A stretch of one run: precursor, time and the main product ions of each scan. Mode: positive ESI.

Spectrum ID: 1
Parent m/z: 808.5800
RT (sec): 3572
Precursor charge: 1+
m/z (Th) & RelativeIntensity (%) \\
184.022 & 100 \\
420.327 & 15 \\
448.374 & 25 \\
625.551 & 18 \\
628.672 & 70 \\
646.676 & 25 \\
667.692 & 15 \\
749.562 & 84 \\
765.622 & 44 \\
790.721 & 16 \\
END

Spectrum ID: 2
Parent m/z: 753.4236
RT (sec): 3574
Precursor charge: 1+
m/z (Th) & RelativeIntensity (%) \\
339.928 & 17 \\
361.316 & 42 \\
362.220 & 8 \\
365.243 & 4 \\
379.354 & 100 \\
392.276 & 25 \\
393.266 & 22 \\
612.598 & 5 \\
735.703 & 15 \\
736.394 & 32 \\
END

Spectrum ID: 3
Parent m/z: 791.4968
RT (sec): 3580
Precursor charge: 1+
m/z (Th) & RelativeIntensity (%) \\
183.978 & 17 \\
184.982 & 3 \\
321.934 & 5 \\
417.394 & 15 \\
435.409 & 32 \\
605.585 & 11 \\
606.546 & 100 \\
607.230 & 5 \\
650.539 & 7 \\
774.449 & 6 \\
END

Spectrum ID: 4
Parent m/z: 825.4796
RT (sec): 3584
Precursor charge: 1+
m/z (Th) & RelativeIntensity (%) \\
451.443 & 90 \\
549.503 & 24 \\
550.489 & 31 \\
551.460 & 7 \\
552.448 & 6 \\
579.474 & 5 \\
580.479 & 7 \\
765.569 & 7 \\
807.778 & 15 \\
808.479 & 100 \\
END

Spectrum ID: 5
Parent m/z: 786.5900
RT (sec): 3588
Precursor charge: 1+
m/z (Th) & RelativeIntensity (%) \\
184.063 & 94 \\
364.249 & 9 \\
392.295 & 100 \\
395.377 & 32 \\
420.326 & 19 \\
423.376 & 5 \\
448.360 & 28 \\
474.382 & 14 \\
645.618 & 5 \\
768.703 & 23 \\
END

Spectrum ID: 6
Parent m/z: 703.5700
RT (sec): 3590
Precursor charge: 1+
m/z (Th) & RelativeIntensity (%) \\
183.997 & 100 \\
339.353 & 3 \\
340.282 & 4 \\
364.227 & 12 \\
365.234 & 11 \\
685.600 & 21 \\
END

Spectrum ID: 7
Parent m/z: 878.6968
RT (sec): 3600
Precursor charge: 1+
m/z (Th) & RelativeIntensity (%) \\
184.072 & 51 \\
878.701 & 100 \\
END

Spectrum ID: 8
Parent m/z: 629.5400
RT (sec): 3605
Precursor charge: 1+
m/z (Th) & RelativeIntensity (%) \\
264.236 & 9 \\
267.188 & 5 \\
271.203 & 12 \\
289.284 & 7 \\
341.292 & 100 \\
342.288 & 45 \\
343.310 & 24 \\
345.257 & 24 \\
611.586 & 5 \\
612.537 & 5 \\
END

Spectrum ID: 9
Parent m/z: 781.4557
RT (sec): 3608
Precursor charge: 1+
m/z (Th) & RelativeIntensity (%) \\
184.032 & 3 \\
339.979 & 14 \\
389.402 & 41 \\
392.272 & 3 \\
407.400 & 100 \\
640.679 & 2 \\
656.667 & 9 \\
657.689 & 6 \\
721.541 & 3 \\
764.343 & 29 \\
END

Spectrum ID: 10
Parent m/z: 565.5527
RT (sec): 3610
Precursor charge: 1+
m/z (Th) & RelativeIntensity (%) \\
169.091 & 29 \\
183.149 & 20 \\
197.099 & 16 \\
239.223 & 19 \\
253.167 & 50 \\
281.251 & 18 \\
291.289 & 31 \\
297.223 & 31 \\
309.240 & 100 \\
565.545 & 34 \\
END

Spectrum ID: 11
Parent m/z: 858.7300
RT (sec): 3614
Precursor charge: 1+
m/z (Th) & RelativeIntensity (%) \\
184.009 & 100 \\
282.967 & 42 \\
577.615 & 19 \\
673.546 & 30 \\
716.872 & 15 \\
717.682 & 100 \\
771.573 & 20 \\
799.596 & 18 \\
815.615 & 27 \\
840.783 & 64 \\
END

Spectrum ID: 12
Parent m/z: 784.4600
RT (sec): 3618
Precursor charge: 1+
m/z (Th) & RelativeIntensity (%) \\
184.020 & 80 \\
342.012 & 14 \\
390.407 & 40 \\
407.433 & 28 \\
408.425 & 100 \\
409.448 & 30 \\
410.437 & 32 \\
724.539 & 62 \\
725.523 & 26 \\
767.305 & 48 \\
END

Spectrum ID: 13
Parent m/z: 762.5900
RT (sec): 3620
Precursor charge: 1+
m/z (Th) & RelativeIntensity (%) \\
184.009 & 100 \\
184.997 & 23 \\
186.013 & 10 \\
378.219 & 3 \\
577.532 & 41 \\
621.583 & 5 \\
744.567 & 2 \\
END

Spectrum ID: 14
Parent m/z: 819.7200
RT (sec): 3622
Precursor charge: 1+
m/z (Th) & RelativeIntensity (%) \\
184.031 & 100 \\
185.026 & 24 \\
186.025 & 8 \\
463.226 & 5 \\
634.627 & 11 \\
678.735 & 3 \\
695.676 & 3 \\
760.573 & 4 \\
800.823 & 4 \\
801.753 & 13 \\
END

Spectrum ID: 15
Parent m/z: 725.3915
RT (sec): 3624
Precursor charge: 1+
m/z (Th) & RelativeIntensity (%) \\
333.331 & 12 \\
340.008 & 12 \\
351.319 & 56 \\
361.264 & 24 \\
362.268 & 33 \\
364.239 & 100 \\
365.246 & 83 \\
666.487 & 63 \\
707.641 & 41 \\
708.407 & 24 \\
END

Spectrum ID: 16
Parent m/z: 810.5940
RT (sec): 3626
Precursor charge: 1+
m/z (Th) & RelativeIntensity (%) \\
183.988 & 75 \\
537.478 & 15 \\
625.520 & 27 \\
627.544 & 8 \\
630.624 & 100 \\
632.654 & 12 \\
648.646 & 47 \\
750.585 & 9 \\
751.547 & 52 \\
767.594 & 11 \\
END

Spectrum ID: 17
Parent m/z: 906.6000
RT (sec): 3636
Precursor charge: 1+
m/z (Th) & RelativeIntensity (%) \\
183.968 & 100 \\
283.108 & 18 \\
429.087 & 18 \\
646.516 & 36 \\
765.779 & 52 \\
770.656 & 35 \\
821.547 & 24 \\
847.546 & 22 \\
888.575 & 14 \\
889.766 & 15 \\
END

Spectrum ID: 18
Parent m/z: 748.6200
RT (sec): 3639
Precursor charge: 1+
m/z (Th) & RelativeIntensity (%) \\
183.995 & 100 \\
184.947 & 9 \\
186.039 & 2 \\
364.250 & 72 \\
385.272 & 29 \\
390.297 & 6 \\
563.626 & 6 \\
607.584 & 23 \\
705.499 & 3 \\
730.555 & 16 \\
END

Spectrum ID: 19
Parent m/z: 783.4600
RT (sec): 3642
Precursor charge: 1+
m/z (Th) & RelativeIntensity (%) \\
184.033 & 23 \\
389.394 & 43 \\
390.399 & 19 \\
391.385 & 34 \\
407.406 & 100 \\
408.423 & 59 \\
409.411 & 85 \\
723.508 & 48 \\
724.514 & 30 \\
766.451 & 50 \\
END

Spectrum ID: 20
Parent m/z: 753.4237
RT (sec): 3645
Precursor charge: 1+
m/z (Th) & RelativeIntensity (%) \\
339.943 & 17 \\
361.303 & 47 \\
362.217 & 14 \\
364.265 & 7 \\
379.353 & 100 \\
392.265 & 52 \\
393.275 & 51 \\
612.546 & 8 \\
735.703 & 28 \\
736.418 & 33 \\
END

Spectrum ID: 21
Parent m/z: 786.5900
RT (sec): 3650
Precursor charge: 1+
m/z (Th) & RelativeIntensity (%) \\
184.012 & 100 \\
184.861 & 3 \\
392.261 & 32 \\
395.363 & 12 \\
420.286 & 4 \\
448.366 & 9 \\
474.384 & 3 \\
601.621 & 3 \\
645.580 & 3 \\
768.675 & 8 \\
END

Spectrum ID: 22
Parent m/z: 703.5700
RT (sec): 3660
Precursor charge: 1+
m/z (Th) & RelativeIntensity (%) \\
184.013 & 100 \\
339.271 & 3 \\
340.258 & 3 \\
364.249 & 13 \\
365.239 & 10 \\
685.595 & 20 \\
END

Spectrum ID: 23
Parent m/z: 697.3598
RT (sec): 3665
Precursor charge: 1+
m/z (Th) & RelativeIntensity (%) \\
305.288 & 3 \\
323.286 & 16 \\
339.989 & 3 \\
641.503 & 6 \\
661.743 & 2 \\
678.717 & 53 \\
679.698 & 100 \\
680.310 & 16 \\
END

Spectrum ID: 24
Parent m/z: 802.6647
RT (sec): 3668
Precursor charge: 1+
m/z (Th) & RelativeIntensity (%) \\
184.015 & 100 \\
185.028 & 2 \\
603.621 & 11 \\
617.553 & 5 \\
640.771 & 2 \\
661.650 & 85 \\
743.437 & 3 \\
759.571 & 4 \\
784.689 & 4 \\
END

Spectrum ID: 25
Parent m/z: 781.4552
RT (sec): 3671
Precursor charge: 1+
m/z (Th) & RelativeIntensity (%) \\
339.963 & 15 \\
389.392 & 42 \\
407.397 & 100 \\
656.628 & 3 \\
721.514 & 3 \\
764.346 & 30 \\
END

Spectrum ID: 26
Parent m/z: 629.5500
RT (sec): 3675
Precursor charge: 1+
m/z (Th) & RelativeIntensity (%) \\
267.229 & 6 \\
271.236 & 9 \\
289.236 & 7 \\
341.280 & 100 \\
342.282 & 41 \\
343.279 & 25 \\
345.262 & 24 \\
555.608 & 3 \\
611.441 & 6 \\
612.502 & 5 \\
END

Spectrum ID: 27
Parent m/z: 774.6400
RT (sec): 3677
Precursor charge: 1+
m/z (Th) & RelativeIntensity (%) \\
184.015 & 100 \\
184.887 & 4 \\
385.248 & 5 \\
390.262 & 16 \\
589.557 & 4 \\
633.594 & 18 \\
731.529 & 15 \\
732.572 & 4 \\
756.672 & 3 \\
END

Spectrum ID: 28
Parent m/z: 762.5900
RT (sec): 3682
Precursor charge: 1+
m/z (Th) & RelativeIntensity (%) \\
184.012 & 100 \\
185.020 & 24 \\
186.028 & 9 \\
378.325 & 3 \\
577.537 & 46 \\
621.642 & 20 \\
END

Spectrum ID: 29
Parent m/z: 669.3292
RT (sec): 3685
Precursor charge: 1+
m/z (Th) & RelativeIntensity (%) \\
277.281 & 4 \\
283.306 & 5 \\
295.238 & 34 \\
311.289 & 5 \\
339.940 & 10 \\
544.735 & 4 \\
545.602 & 9 \\
650.698 & 90 \\
651.685 & 100 \\
652.353 & 43 \\
END

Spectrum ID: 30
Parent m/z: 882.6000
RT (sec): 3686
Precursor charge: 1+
m/z (Th) & RelativeIntensity (%) \\
184.009 & 100 \\
185.019 & 15 \\
283.000 & 12 \\
622.531 & 54 \\
625.478 & 26 \\
741.700 & 49 \\
795.511 & 17 \\
823.722 & 18 \\
826.654 & 12 \\
864.779 & 13 \\
END

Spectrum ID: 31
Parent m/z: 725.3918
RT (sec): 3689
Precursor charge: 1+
m/z (Th) & RelativeIntensity (%) \\
333.320 & 18 \\
339.989 & 17 \\
351.348 & 78 \\
361.253 & 21 \\
362.284 & 35 \\
364.263 & 100 \\
365.274 & 74 \\
666.522 & 85 \\
707.585 & 37 \\
708.387 & 46 \\
END

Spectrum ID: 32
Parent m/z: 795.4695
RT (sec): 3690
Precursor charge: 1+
m/z (Th) & RelativeIntensity (%) \\
184.018 & 78 \\
184.967 & 8 \\
339.980 & 14 \\
403.429 & 43 \\
421.429 & 100 \\
654.611 & 38 \\
735.559 & 16 \\
736.594 & 11 \\
777.584 & 9 \\
778.472 & 21 \\
END

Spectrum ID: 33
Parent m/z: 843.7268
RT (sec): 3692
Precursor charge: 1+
m/z (Th) & RelativeIntensity (%) \\
183.995 & 100 \\
459.215 & 7 \\
505.230 & 16 \\
658.629 & 5 \\
680.727 & 3 \\
681.713 & 20 \\
719.704 & 4 \\
785.487 & 3 \\
825.710 & 37 \\
826.668 & 4 \\
END

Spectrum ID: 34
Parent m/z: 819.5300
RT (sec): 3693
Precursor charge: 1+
m/z (Th) & RelativeIntensity (%) \\
184.027 & 69 \\
185.028 & 12 \\
321.980 & 12 \\
445.482 & 53 \\
463.436 & 100 \\
634.605 & 7 \\
759.570 & 5 \\
800.731 & 8 \\
801.805 & 8 \\
802.533 & 13 \\
END

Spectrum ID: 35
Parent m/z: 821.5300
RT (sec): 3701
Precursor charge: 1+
m/z (Th) & RelativeIntensity (%) \\
183.989 & 61 \\
445.466 & 48 \\
446.472 & 43 \\
447.448 & 55 \\
463.421 & 87 \\
464.461 & 54 \\
465.438 & 100 \\
550.492 & 21 \\
803.670 & 27 \\
804.518 & 43 \\
END

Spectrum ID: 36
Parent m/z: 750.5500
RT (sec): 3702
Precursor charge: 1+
m/z (Th) & RelativeIntensity (%) \\
184.010 & 8 \\
359.297 & 8 \\
361.250 & 16 \\
364.222 & 100 \\
365.217 & 6 \\
387.278 & 50 \\
390.247 & 72 \\
392.288 & 28 \\
609.561 & 15 \\
732.557 & 35 \\
END

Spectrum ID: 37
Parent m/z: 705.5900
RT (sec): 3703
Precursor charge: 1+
m/z (Th) & RelativeIntensity (%) \\
184.022 & 100 \\
185.038 & 5 \\
449.333 & 4 \\
579.392 & 16 \\
687.641 & 17 \\
END

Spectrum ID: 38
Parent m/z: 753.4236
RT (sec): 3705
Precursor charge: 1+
m/z (Th) & RelativeIntensity (%) \\
339.960 & 19 \\
361.310 & 39 \\
362.258 & 13 \\
379.333 & 100 \\
392.262 & 46 \\
393.261 & 35 \\
612.554 & 7 \\
697.561 & 7 \\
735.704 & 23 \\
736.438 & 35 \\
END

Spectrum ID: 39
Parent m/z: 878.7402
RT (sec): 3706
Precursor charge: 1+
m/z (Th) & RelativeIntensity (%) \\
467.339 & 2 \\
579.476 & 70 \\
603.547 & 100 \\
604.150 & 5 \\
819.655 & 6 \\
861.636 & 16 \\
END

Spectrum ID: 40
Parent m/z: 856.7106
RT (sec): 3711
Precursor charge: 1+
m/z (Th) & RelativeIntensity (%) \\
184.020 & 100 \\
281.139 & 16 \\
575.465 & 29 \\
580.579 & 7 \\
581.526 & 5 \\
599.539 & 14 \\
601.476 & 36 \\
715.700 & 29 \\
769.557 & 9 \\
838.937 & 5 \\
END

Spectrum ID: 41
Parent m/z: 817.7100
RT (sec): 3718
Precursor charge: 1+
m/z (Th) & RelativeIntensity (%) \\
183.997 & 100 \\
184.950 & 5 \\
632.567 & 10 \\
676.655 & 4 \\
758.571 & 3 \\
759.671 & 3 \\
799.716 & 14 \\
END

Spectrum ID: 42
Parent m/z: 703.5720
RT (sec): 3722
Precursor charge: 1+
m/z (Th) & RelativeIntensity (%) \\
184.022 & 100 \\
339.289 & 2 \\
340.353 & 3 \\
364.253 & 11 \\
365.235 & 11 \\
685.598 & 19 \\
END

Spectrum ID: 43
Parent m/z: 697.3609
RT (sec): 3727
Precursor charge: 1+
m/z (Th) & RelativeIntensity (%) \\
305.246 & 24 \\
311.330 & 8 \\
323.288 & 81 \\
340.090 & 18 \\
573.531 & 13 \\
599.616 & 12 \\
641.467 & 10 \\
678.697 & 44 \\
679.691 & 100 \\
680.350 & 85 \\
END

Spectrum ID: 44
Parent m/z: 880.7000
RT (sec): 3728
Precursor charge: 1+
m/z (Th) & RelativeIntensity (%) \\
184.040 & 100 \\
579.533 & 26 \\
580.503 & 40 \\
581.573 & 42 \\
603.565 & 17 \\
604.555 & 63 \\
605.581 & 86 \\
739.709 & 30 \\
821.695 & 22 \\
863.687 & 27 \\
END

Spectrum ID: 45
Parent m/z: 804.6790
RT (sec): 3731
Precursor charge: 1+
m/z (Th) & RelativeIntensity (%) \\
184.026 & 100 \\
420.402 & 6 \\
533.520 & 6 \\
605.591 & 94 \\
619.582 & 12 \\
663.636 & 24 \\
745.508 & 16 \\
746.510 & 4 \\
786.568 & 6 \\
787.683 & 4 \\
END

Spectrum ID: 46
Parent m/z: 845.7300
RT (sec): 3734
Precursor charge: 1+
m/z (Th) & RelativeIntensity (%) \\
183.989 & 60 \\
184.965 & 11 \\
185.986 & 4 \\
507.221 & 5 \\
660.631 & 23 \\
703.723 & 7 \\
704.688 & 100 \\
731.570 & 5 \\
827.731 & 23 \\
828.602 & 4 \\
END

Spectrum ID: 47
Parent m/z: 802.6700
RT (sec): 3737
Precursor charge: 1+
m/z (Th) & RelativeIntensity (%) \\
184.028 & 100 \\
184.950 & 3 \\
418.408 & 3 \\
603.644 & 20 \\
617.622 & 8 \\
661.663 & 82 \\
743.570 & 4 \\
759.610 & 8 \\
760.679 & 3 \\
784.648 & 6 \\
END

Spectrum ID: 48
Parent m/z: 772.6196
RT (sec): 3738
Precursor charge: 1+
m/z (Th) & RelativeIntensity (%) \\
184.007 & 100 \\
460.333 & 3 \\
578.550 & 3 \\
600.538 & 4 \\
631.565 & 27 \\
713.550 & 3 \\
729.527 & 20 \\
730.630 & 4 \\
754.571 & 5 \\
755.581 & 6 \\
END

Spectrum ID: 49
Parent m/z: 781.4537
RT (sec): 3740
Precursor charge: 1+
m/z (Th) & RelativeIntensity (%) \\
183.994 & 6 \\
339.967 & 13 \\
389.398 & 37 \\
392.289 & 7 \\
407.380 & 100 \\
640.618 & 6 \\
721.504 & 13 \\
722.581 & 9 \\
763.768 & 9 \\
764.472 & 26 \\
END

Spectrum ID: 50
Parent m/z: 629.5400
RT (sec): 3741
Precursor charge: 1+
m/z (Th) & RelativeIntensity (%) \\
267.218 & 5 \\
271.197 & 10 \\
289.222 & 6 \\
327.257 & 3 \\
341.299 & 100 \\
342.290 & 43 \\
343.269 & 27 \\
345.269 & 26 \\
611.437 & 4 \\
612.495 & 3 \\
END

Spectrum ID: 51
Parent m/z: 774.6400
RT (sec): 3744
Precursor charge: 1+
m/z (Th) & RelativeIntensity (%) \\
184.042 & 100 \\
185.071 & 3 \\
385.268 & 6 \\
390.255 & 20 \\
589.640 & 4 \\
633.620 & 20 \\
651.585 & 2 \\
731.548 & 24 \\
732.514 & 4 \\
756.685 & 6 \\
END

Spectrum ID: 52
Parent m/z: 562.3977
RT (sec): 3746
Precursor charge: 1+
m/z (Th) & RelativeIntensity (%) \\
255.214 & 10 \\
264.038 & 9 \\
279.219 & 12 \\
355.823 & 8 \\
421.381 & 9 \\
520.619 & 8 \\
526.873 & 28 \\
544.463 & 100 \\
545.367 & 44 \\
553.958 & 12 \\
END

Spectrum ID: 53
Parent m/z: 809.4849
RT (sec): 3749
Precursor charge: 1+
m/z (Th) & RelativeIntensity (%) \\
184.006 & 2 \\
339.966 & 11 \\
417.431 & 43 \\
435.406 & 100 \\
792.317 & 19 \\
END

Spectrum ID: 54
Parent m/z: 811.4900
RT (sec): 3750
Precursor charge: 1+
m/z (Th) & RelativeIntensity (%) \\
184.001 & 34 \\
417.427 & 42 \\
418.438 & 31 \\
419.446 & 43 \\
435.432 & 100 \\
436.437 & 71 \\
437.417 & 88 \\
630.617 & 20 \\
751.549 & 23 \\
794.474 & 35 \\
END

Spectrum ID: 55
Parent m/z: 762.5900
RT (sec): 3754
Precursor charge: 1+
m/z (Th) & RelativeIntensity (%) \\
184.010 & 100 \\
184.995 & 23 \\
185.990 & 9 \\
378.233 & 3 \\
577.535 & 45 \\
621.628 & 13 \\
END

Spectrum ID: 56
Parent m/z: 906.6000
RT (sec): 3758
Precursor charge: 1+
m/z (Th) & RelativeIntensity (%) \\
184.009 & 100 \\
283.282 & 15 \\
594.465 & 13 \\
607.539 & 16 \\
646.533 & 31 \\
765.708 & 14 \\
770.711 & 22 \\
821.684 & 57 \\
847.753 & 33 \\
888.855 & 23 \\
END

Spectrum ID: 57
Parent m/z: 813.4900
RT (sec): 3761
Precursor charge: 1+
m/z (Th) & RelativeIntensity (%) \\
184.020 & 66 \\
207.944 & 14 \\
418.502 & 13 \\
419.459 & 18 \\
436.455 & 26 \\
437.434 & 41 \\
627.592 & 15 \\
628.576 & 100 \\
795.798 & 22 \\
796.617 & 12 \\
END

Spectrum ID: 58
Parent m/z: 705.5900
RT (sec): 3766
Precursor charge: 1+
m/z (Th) & RelativeIntensity (%) \\
184.011 & 100 \\
184.939 & 6 \\
579.383 & 12 \\
687.602 & 11 \\
END

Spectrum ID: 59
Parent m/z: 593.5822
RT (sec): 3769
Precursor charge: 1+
m/z (Th) & RelativeIntensity (%) \\
155.174 & 17 \\
281.253 & 38 \\
309.302 & 44 \\
319.327 & 21 \\
337.345 & 43 \\
459.039 & 16 \\
481.351 & 32 \\
575.528 & 42 \\
576.438 & 23 \\
585.038 & 100 \\
END

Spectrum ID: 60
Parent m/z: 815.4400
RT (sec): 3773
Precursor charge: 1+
m/z (Th) & RelativeIntensity (%) \\
184.026 & 100 \\
185.005 & 3 \\
392.305 & 8 \\
476.483 & 8 \\
477.396 & 6 \\
630.589 & 15 \\
755.640 & 6 \\
796.711 & 5 \\
797.740 & 29 \\
798.695 & 4 \\
END

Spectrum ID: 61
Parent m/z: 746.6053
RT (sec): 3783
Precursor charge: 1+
m/z (Th) & RelativeIntensity (%) \\
184.005 & 100 \\
184.879 & 3 \\
605.545 & 76 \\
606.214 & 3 \\
703.475 & 11 \\
END

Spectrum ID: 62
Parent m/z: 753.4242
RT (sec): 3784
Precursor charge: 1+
m/z (Th) & RelativeIntensity (%) \\
339.979 & 17 \\
361.312 & 52 \\
362.270 & 25 \\
364.254 & 15 \\
379.357 & 100 \\
392.280 & 90 \\
393.296 & 90 \\
612.563 & 18 \\
735.600 & 41 \\
736.417 & 34 \\
END

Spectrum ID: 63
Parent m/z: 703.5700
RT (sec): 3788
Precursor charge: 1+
m/z (Th) & RelativeIntensity (%) \\
184.015 & 100 \\
184.875 & 2 \\
339.212 & 3 \\
340.345 & 3 \\
364.255 & 12 \\
365.253 & 10 \\
685.570 & 20 \\
END

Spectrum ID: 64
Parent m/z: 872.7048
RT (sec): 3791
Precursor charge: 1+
m/z (Th) & RelativeIntensity (%) \\
183.993 & 100 \\
575.578 & 4 \\
601.583 & 4 \\
687.751 & 16 \\
757.613 & 4 \\
771.653 & 4 \\
813.709 & 4 \\
854.827 & 6 \\
855.792 & 10 \\
872.703 & 13 \\
END

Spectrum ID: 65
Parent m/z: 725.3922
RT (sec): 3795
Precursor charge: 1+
m/z (Th) & RelativeIntensity (%) \\
333.375 & 16 \\
351.314 & 52 \\
361.249 & 27 \\
362.269 & 32 \\
364.232 & 100 \\
365.253 & 84 \\
627.568 & 13 \\
666.609 & 88 \\
707.704 & 47 \\
708.525 & 20 \\
END

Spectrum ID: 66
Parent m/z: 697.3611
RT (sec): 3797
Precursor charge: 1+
m/z (Th) & RelativeIntensity (%) \\
311.221 & 2 \\
323.277 & 11 \\
339.959 & 2 \\
491.582 & 3 \\
661.689 & 2 \\
678.713 & 66 \\
679.690 & 100 \\
680.339 & 15 \\
END

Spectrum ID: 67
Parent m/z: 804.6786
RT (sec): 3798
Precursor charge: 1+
m/z (Th) & RelativeIntensity (%) \\
183.965 & 100 \\
420.314 & 5 \\
533.544 & 6 \\
547.479 & 4 \\
605.542 & 92 \\
619.573 & 14 \\
663.642 & 11 \\
745.442 & 20 \\
746.566 & 6 \\
786.463 & 5 \\
END

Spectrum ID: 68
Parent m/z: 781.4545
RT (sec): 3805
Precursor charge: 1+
m/z (Th) & RelativeIntensity (%) \\
339.975 & 12 \\
389.372 & 41 \\
392.289 & 7 \\
407.385 & 100 \\
509.484 & 10 \\
510.536 & 7 \\
640.578 & 8 \\
721.508 & 12 \\
722.497 & 11 \\
764.270 & 37 \\
END

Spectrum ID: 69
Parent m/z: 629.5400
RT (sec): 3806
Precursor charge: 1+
m/z (Th) & RelativeIntensity (%) \\
203.129 & 3 \\
267.254 & 5 \\
271.208 & 10 \\
289.212 & 7 \\
341.288 & 100 \\
342.282 & 42 \\
343.278 & 28 \\
345.251 & 25 \\
555.599 & 4 \\
611.553 & 4 \\
END

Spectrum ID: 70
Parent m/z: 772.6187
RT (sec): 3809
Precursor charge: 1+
m/z (Th) & RelativeIntensity (%) \\
184.027 & 100 \\
460.321 & 3 \\
578.610 & 3 \\
600.544 & 3 \\
631.602 & 21 \\
713.557 & 3 \\
729.497 & 16 \\
730.464 & 3 \\
754.606 & 4 \\
755.569 & 4 \\
END

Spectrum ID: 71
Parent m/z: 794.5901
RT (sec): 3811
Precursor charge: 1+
m/z (Th) & RelativeIntensity (%) \\
184.015 & 74 \\
495.454 & 6 \\
521.426 & 13 \\
523.468 & 29 \\
535.498 & 9 \\
549.465 & 11 \\
551.478 & 5 \\
653.592 & 100 \\
735.562 & 32 \\
777.543 & 7 \\
END

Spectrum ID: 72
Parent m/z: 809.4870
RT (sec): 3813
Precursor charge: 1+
m/z (Th) & RelativeIntensity (%) \\
184.014 & 17 \\
339.966 & 10 \\
417.435 & 41 \\
435.435 & 100 \\
537.503 & 2 \\
625.585 & 3 \\
626.592 & 2 \\
749.524 & 17 \\
750.538 & 9 \\
792.374 & 23 \\
END

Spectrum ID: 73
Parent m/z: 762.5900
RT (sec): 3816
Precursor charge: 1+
m/z (Th) & RelativeIntensity (%) \\
184.003 & 100 \\
185.000 & 22 \\
186.006 & 9 \\
378.264 & 3 \\
577.530 & 53 \\
621.587 & 8 \\
744.582 & 2 \\
762.590 & 5 \\
END

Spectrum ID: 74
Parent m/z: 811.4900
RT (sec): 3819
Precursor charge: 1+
m/z (Th) & RelativeIntensity (%) \\
184.011 & 100 \\
435.455 & 27 \\
436.439 & 17 \\
437.450 & 25 \\
626.571 & 20 \\
630.656 & 44 \\
631.651 & 43 \\
648.652 & 20 \\
751.550 & 64 \\
752.540 & 54 \\
END

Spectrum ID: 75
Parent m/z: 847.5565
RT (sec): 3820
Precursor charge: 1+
m/z (Th) & RelativeIntensity (%) \\
184.016 & 25 \\
185.013 & 4 \\
321.942 & 14 \\
473.498 & 62 \\
491.514 & 100 \\
575.522 & 3 \\
662.633 & 10 \\
828.724 & 5 \\
829.877 & 7 \\
830.592 & 10 \\
END

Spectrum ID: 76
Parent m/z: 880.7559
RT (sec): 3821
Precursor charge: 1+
m/z (Th) & RelativeIntensity (%) \\
553.468 & 10 \\
579.481 & 44 \\
581.488 & 13 \\
605.577 & 100 \\
606.279 & 4 \\
607.520 & 4 \\
863.674 & 19 \\
END

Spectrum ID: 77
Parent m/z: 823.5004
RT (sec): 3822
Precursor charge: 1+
m/z (Th) & RelativeIntensity (%) \\
184.024 & 16 \\
339.931 & 11 \\
431.430 & 47 \\
449.433 & 100 \\
549.586 & 11 \\
550.524 & 12 \\
551.568 & 13 \\
552.573 & 11 \\
805.678 & 9 \\
806.514 & 19 \\
END

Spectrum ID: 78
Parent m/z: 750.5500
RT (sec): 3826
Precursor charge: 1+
m/z (Th) & RelativeIntensity (%) \\
359.216 & 8 \\
361.237 & 20 \\
364.242 & 100 \\
365.261 & 7 \\
387.266 & 42 \\
390.289 & 72 \\
392.302 & 25 \\
609.538 & 13 \\
732.565 & 34 \\
733.654 & 5 \\
END

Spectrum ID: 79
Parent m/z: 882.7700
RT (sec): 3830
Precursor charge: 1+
m/z (Th) & RelativeIntensity (%) \\
184.040 & 8 \\
579.494 & 13 \\
580.494 & 40 \\
581.491 & 43 \\
582.485 & 11 \\
583.520 & 10 \\
605.611 & 21 \\
606.593 & 66 \\
607.583 & 100 \\
865.634 & 38 \\
END

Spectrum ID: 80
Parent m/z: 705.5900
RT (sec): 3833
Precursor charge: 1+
m/z (Th) & RelativeIntensity (%) \\
184.015 & 100 \\
184.941 & 6 \\
579.359 & 15 \\
687.627 & 14 \\
END

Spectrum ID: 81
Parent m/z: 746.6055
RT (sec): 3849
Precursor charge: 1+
m/z (Th) & RelativeIntensity (%) \\
184.028 & 100 \\
184.956 & 3 \\
605.576 & 79 \\
606.332 & 3 \\
703.521 & 10 \\
END

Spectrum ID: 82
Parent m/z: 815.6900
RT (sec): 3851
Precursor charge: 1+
m/z (Th) & RelativeIntensity (%) \\
183.984 & 100 \\
629.738 & 3 \\
630.580 & 33 \\
674.598 & 3 \\
675.549 & 3 \\
756.607 & 4 \\
757.515 & 7 \\
797.713 & 24 \\
798.620 & 3 \\
799.682 & 5 \\
END

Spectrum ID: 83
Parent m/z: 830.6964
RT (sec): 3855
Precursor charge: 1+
m/z (Th) & RelativeIntensity (%) \\
183.985 & 65 \\
559.474 & 5 \\
631.581 & 3 \\
645.618 & 4 \\
668.677 & 8 \\
689.662 & 100 \\
771.459 & 8 \\
772.507 & 3 \\
812.572 & 3 \\
813.719 & 11 \\
END

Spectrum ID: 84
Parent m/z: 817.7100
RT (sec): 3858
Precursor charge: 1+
m/z (Th) & RelativeIntensity (%) \\
184.021 & 100 \\
184.940 & 10 \\
495.446 & 35 \\
496.449 & 48 \\
549.513 & 19 \\
550.512 & 36 \\
632.602 & 26 \\
676.669 & 10 \\
799.747 & 18 \\
800.720 & 49 \\
END

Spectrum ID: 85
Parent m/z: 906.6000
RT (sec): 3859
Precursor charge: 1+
m/z (Th) & RelativeIntensity (%) \\
184.082 & 38 \\
561.448 & 89 \\
587.572 & 29 \\
605.629 & 31 \\
607.558 & 36 \\
621.554 & 24 \\
625.541 & 46 \\
631.577 & 44 \\
847.701 & 59 \\
889.801 & 100 \\
END

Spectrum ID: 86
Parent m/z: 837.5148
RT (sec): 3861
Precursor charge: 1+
m/z (Th) & RelativeIntensity (%) \\
184.019 & 10 \\
339.965 & 12 \\
445.469 & 54 \\
463.463 & 100 \\
651.516 & 7 \\
652.546 & 44 \\
777.612 & 8 \\
778.634 & 24 \\
819.917 & 6 \\
820.548 & 9 \\
END

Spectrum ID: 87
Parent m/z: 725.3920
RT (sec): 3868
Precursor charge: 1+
m/z (Th) & RelativeIntensity (%) \\
351.312 & 54 \\
361.229 & 27 \\
362.254 & 33 \\
364.255 & 100 \\
365.246 & 85 \\
627.558 & 12 \\
666.518 & 67 \\
706.859 & 20 \\
707.753 & 56 \\
708.454 & 23 \\
END

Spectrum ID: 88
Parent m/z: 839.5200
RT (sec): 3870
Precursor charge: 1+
m/z (Th) & RelativeIntensity (%) \\
445.478 & 49 \\
446.474 & 42 \\
447.475 & 46 \\
463.475 & 91 \\
464.498 & 82 \\
465.473 & 100 \\
654.579 & 39 \\
780.595 & 14 \\
821.692 & 14 \\
822.500 & 27 \\
END

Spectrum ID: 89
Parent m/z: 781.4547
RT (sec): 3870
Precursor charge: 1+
m/z (Th) & RelativeIntensity (%) \\
184.018 & 11 \\
339.968 & 11 \\
389.417 & 43 \\
392.280 & 10 \\
407.404 & 100 \\
640.618 & 14 \\
721.530 & 23 \\
722.532 & 16 \\
763.853 & 16 \\
764.512 & 27 \\
END

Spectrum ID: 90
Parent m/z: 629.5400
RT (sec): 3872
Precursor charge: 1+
m/z (Th) & RelativeIntensity (%) \\
267.212 & 5 \\
271.223 & 10 \\
289.203 & 7 \\
327.294 & 3 \\
341.268 & 100 \\
342.267 & 37 \\
343.284 & 22 \\
345.245 & 22 \\
555.503 & 3 \\
611.701 & 3 \\
END

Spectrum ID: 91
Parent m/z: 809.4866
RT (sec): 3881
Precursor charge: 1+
m/z (Th) & RelativeIntensity (%) \\
184.026 & 69 \\
339.985 & 13 \\
417.413 & 45 \\
435.430 & 100 \\
537.500 & 28 \\
538.482 & 25 \\
549.570 & 13 \\
749.537 & 67 \\
750.533 & 42 \\
792.316 & 33 \\
END

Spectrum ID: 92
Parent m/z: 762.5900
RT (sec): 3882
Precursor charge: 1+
m/z (Th) & RelativeIntensity (%) \\
184.013 & 100 \\
185.005 & 20 \\
186.011 & 10 \\
378.268 & 4 \\
385.390 & 2 \\
577.547 & 56 \\
621.621 & 5 \\
744.689 & 2 \\
END

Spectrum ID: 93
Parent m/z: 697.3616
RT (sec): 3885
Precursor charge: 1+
m/z (Th) & RelativeIntensity (%) \\
305.277 & 10 \\
311.205 & 11 \\
323.270 & 71 \\
339.977 & 15 \\
573.504 & 13 \\
599.553 & 12 \\
661.513 & 2 \\
678.787 & 14 \\
680.115 & 100 \\
688.854 & 3 \\
END

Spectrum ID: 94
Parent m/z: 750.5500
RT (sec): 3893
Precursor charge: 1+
m/z (Th) & RelativeIntensity (%) \\
184.017 & 5 \\
359.232 & 7 \\
361.260 & 20 \\
364.257 & 100 \\
365.228 & 6 \\
387.288 & 42 \\
390.265 & 74 \\
392.281 & 26 \\
609.552 & 14 \\
732.635 & 34 \\
END

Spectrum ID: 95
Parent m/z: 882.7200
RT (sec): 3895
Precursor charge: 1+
m/z (Th) & RelativeIntensity (%) \\
183.976 & 26 \\
535.472 & 32 \\
561.561 & 26 \\
597.589 & 17 \\
601.527 & 13 \\
611.505 & 13 \\
622.585 & 26 \\
623.562 & 22 \\
637.517 & 13 \\
865.736 & 100 \\
END

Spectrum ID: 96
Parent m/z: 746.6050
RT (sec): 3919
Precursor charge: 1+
m/z (Th) & RelativeIntensity (%) \\
184.040 & 100 \\
605.569 & 83 \\
703.510 & 11 \\
728.730 & 2 \\
END

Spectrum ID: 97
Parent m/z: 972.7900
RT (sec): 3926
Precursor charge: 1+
m/z (Th) & RelativeIntensity (%) \\
623.580 & 14 \\
625.531 & 40 \\
626.523 & 45 \\
627.565 & 48 \\
651.561 & 21 \\
673.549 & 8 \\
699.582 & 10 \\
701.651 & 14 \\
937.854 & 7 \\
955.807 & 100 \\
END

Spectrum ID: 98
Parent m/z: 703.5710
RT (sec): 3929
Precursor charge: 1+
m/z (Th) & RelativeIntensity (%) \\
184.017 & 100 \\
339.320 & 2 \\
340.324 & 3 \\
364.304 & 12 \\
365.228 & 10 \\
605.612 & 2 \\
685.599 & 18 \\
END

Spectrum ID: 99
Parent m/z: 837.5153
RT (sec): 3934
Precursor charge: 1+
m/z (Th) & RelativeIntensity (%) \\
184.000 & 11 \\
339.937 & 11 \\
445.464 & 56 \\
463.465 & 100 \\
651.557 & 9 \\
652.556 & 85 \\
777.530 & 10 \\
778.638 & 34 \\
819.920 & 10 \\
820.565 & 10 \\
END

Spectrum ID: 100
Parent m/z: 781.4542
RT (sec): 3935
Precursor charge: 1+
m/z (Th) & RelativeIntensity (%) \\
389.376 & 44 \\
407.404 & 100 \\
508.461 & 42 \\
509.507 & 35 \\
510.484 & 55 \\
524.484 & 41 \\
535.494 & 33 \\
536.501 & 58 \\
722.516 & 32 \\
764.614 & 44 \\
END

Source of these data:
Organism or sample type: Homo sapiens
MS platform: LTQ Orbitrap Velos
Study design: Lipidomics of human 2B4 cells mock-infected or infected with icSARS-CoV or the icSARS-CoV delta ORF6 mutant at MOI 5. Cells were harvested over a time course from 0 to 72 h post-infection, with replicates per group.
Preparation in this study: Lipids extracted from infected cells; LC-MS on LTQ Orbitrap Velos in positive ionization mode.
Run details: dose: MOI 5; method: lipidomics, positive ionization, LTQ Orbitrap Velos; material: cells; strain: 2B4; time: 12 h post-infection; treatment: icSARS-CoV infection
Data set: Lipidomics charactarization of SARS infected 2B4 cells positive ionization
